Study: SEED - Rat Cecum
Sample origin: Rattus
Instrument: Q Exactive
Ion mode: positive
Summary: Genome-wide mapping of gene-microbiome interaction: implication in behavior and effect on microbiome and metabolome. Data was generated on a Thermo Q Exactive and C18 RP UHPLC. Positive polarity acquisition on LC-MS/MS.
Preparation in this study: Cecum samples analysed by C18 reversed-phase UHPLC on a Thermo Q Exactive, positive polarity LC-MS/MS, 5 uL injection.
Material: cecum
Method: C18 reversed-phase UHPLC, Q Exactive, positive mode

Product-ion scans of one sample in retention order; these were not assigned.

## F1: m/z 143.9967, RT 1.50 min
84.9597	999
86.0963	28
97.0076	100
102.9699	169
120.0236	252
120.9806	66
122.0191	270

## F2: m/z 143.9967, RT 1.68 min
84.9597	999
86.0965	21
97.0076	83
102.9701	164
120.0234	267
120.9807	29
121.9660	30
122.0190	264

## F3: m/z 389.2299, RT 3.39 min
59.9151	52
70.0654	76
75.1087	61
86.0963	109
192.9379	73
389.2304	999

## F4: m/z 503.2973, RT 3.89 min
66.8849	64
148.0670	63
156.0683	69
225.0452	56
296.2724	61
445.2546	351
485.2817	68
503.2921	999

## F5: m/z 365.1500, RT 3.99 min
64.9777	27
138.0550	24
148.9896	21
231.0293	97
249.0391	50
272.0178	25
301.1059	361
319.1171	999
320.1200	25
324.1217	148
342.0973	38
342.1322	226
365.1511	26

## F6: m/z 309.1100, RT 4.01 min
70.0655	45
157.1001	48
159.0392	290
159.1158	57
228.0465	64
251.1780	61
281.2258	99
291.2104	116
309.1068	999

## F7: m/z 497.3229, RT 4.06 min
52.0659	35
59.0115	37
81.8851	41
98.0601	342
108.0478	55
155.0961	48
163.9403	45
248.2685	43
360.7728	57
399.1507	48
432.3105	234
433.3184	92
480.8316	59
497.3264	999

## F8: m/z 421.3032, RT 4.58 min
265.8485	21
315.1668	195
316.1715	26
323.8164	22
390.1015	16
421.3029	999

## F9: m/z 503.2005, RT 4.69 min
96.9455	35
143.0030	39
261.1208	171
265.0694	999
428.0086	42
503.1999	164

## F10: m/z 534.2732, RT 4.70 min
214.7555	50
222.0646	60
234.2975	54
447.2420	300
465.2517	999
466.2549	114
474.9227	57
511.2557	109

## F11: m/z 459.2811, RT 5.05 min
58.9819	49
59.9778	49
75.9200	53
107.0854	72
138.8397	54
362.8601	77
400.2438	116
459.2810	999

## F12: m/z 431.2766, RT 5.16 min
95.0857	29
240.2102	22
362.8512	24
395.2256	24
413.2322	110
429.4088	26
431.2818	999

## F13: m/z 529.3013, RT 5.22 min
58.9308	40
69.9683	44
131.8597	42
134.0288	50
134.0492	51
156.9344	52
166.9111	51
180.1018	774
209.2291	49
303.1700	115
334.1408	107
404.2180	999
405.2195	73
411.1987	55

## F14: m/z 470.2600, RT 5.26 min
298.2705	34
429.2306	323
430.2312	31
447.2415	999
448.2463	128

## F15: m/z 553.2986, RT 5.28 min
148.0732	228
184.0749	21
202.0836	999
203.0876	31
327.1675	224
328.1726	28

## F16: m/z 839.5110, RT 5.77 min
168.9374	85
185.8712	66
409.1837	227
411.1972	999
412.2015	112
429.2090	974
430.2122	119

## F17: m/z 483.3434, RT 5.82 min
93.0406	27
167.9799	45
184.0734	355
185.0765	38
210.9467	32
454.1042	34
483.3446	999

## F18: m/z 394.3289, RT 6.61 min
98.9843	39
155.0104	116
163.0935	27
164.9104	27
201.1356	31
333.1504	30
335.1663	135
353.1758	43
371.2127	67
394.3294	999

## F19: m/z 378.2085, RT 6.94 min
72.9375	26
123.0437	27
333.1514	66
335.1659	347
336.1677	32
337.1818	999
338.1851	140
353.1779	69
355.1924	478
356.1960	62
361.2739	20
378.2089	52

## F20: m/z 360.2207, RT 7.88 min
141.0193	22
302.7427	22
312.2912	26
319.1940	999
320.1971	112
336.3213	21
337.2045	829
338.2075	102

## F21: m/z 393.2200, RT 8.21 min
145.9472	20
307.1349	150
309.1514	293
311.1661	227
327.1624	158
328.1817	22
329.1771	999
330.1804	135
347.1882	365
352.1931	30

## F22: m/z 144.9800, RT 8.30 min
62.9294	188
103.9554	143
120.9649	39
121.9660	999
144.9821	61

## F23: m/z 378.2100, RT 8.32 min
72.9376	28
331.1370	25
333.1523	97
335.1665	421
336.1732	30
337.1819	999
338.1872	89
353.1789	21
355.1925	690
356.1959	59

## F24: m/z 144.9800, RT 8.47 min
62.9294	182
103.9555	142
120.9648	27
121.9661	999
144.9821	54

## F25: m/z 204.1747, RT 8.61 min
113.9637	341
114.9662	127
115.9639	999
116.0526	39
116.9717	33
131.9738	120
132.9765	37
133.9745	322
156.9904	21
165.9905	81
184.0012	149

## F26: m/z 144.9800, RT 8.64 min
62.9294	188
103.9555	138
121.9660	999
144.9818	41

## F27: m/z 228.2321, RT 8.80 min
57.0836	68
64.0820	65
101.0069	76
228.2317	999

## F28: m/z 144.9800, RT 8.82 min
62.9294	195
103.9555	137
120.9646	30
121.9660	999
144.9819	43

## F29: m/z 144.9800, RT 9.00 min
62.9294	190
103.9555	132
120.9648	54
121.9660	999
144.9819	38

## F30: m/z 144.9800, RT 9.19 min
62.9294	207
103.9555	132
120.9647	37
121.9660	999
144.9819	42

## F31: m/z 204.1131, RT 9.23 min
72.9373	82
90.9476	27
113.9636	999
131.9742	401
154.9904	80

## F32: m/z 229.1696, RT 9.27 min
109.1016	48
229.1698	999

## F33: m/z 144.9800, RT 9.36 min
62.9294	199
103.9555	134
120.9650	30
121.9660	999
144.9822	38

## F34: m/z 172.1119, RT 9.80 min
72.0446	100
89.0707	167
116.9716	90
168.1513	19
172.1120	999

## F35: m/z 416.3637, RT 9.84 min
52.9669	27
79.0079	29
150.0670	213
151.0754	999
152.0801	63
177.0908	115
191.1061	280
205.1230	59
288.2796	33
302.1172	32
362.2510	35
399.4821	33
416.3640	497

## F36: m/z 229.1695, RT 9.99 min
60.0726	56
77.0314	53
80.0708	44
192.0548	51
208.9184	66
229.1697	999

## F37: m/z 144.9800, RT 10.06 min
62.9294	157
103.9554	136
121.9661	999

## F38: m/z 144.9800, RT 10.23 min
62.9294	184
103.9554	152
121.9660	999
144.9821	22

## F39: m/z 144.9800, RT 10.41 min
62.9295	190
103.9555	119
121.9661	999

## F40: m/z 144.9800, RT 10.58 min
62.9294	145
103.9557	166
121.9660	999
144.9815	68

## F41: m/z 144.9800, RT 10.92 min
62.9294	218
103.9555	178
121.9661	999
144.9818	40

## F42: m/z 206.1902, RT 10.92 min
50.0203	36
56.9732	26
65.0201	30
88.0162	36
115.9639	769
133.9745	231
206.1900	999

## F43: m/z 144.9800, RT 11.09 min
62.9293	151
101.9307	23
103.9556	131
120.9646	23
121.9660	999
144.9815	51

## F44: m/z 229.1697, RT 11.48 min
115.0176	57
215.0064	77
219.2121	61
229.1697	999

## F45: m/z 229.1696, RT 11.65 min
69.9848	61
146.9424	64
147.0716	55
151.0290	65
229.1700	999

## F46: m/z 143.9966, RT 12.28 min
62.9295	69
78.9971	33
83.9301	34
84.9597	999
97.0076	127
102.0129	47
102.9482	43
102.9702	206
103.9556	42
120.0235	422
120.9651	61
120.9803	75
121.9661	393
122.0191	634

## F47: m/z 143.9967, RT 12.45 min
83.9298	66
84.9376	41
84.9597	999
97.0076	80
102.0127	39
102.9481	66
102.9701	203
119.9507	23
120.0234	303
120.9650	40
120.9808	60
121.9660	92
122.0191	346
126.9555	47
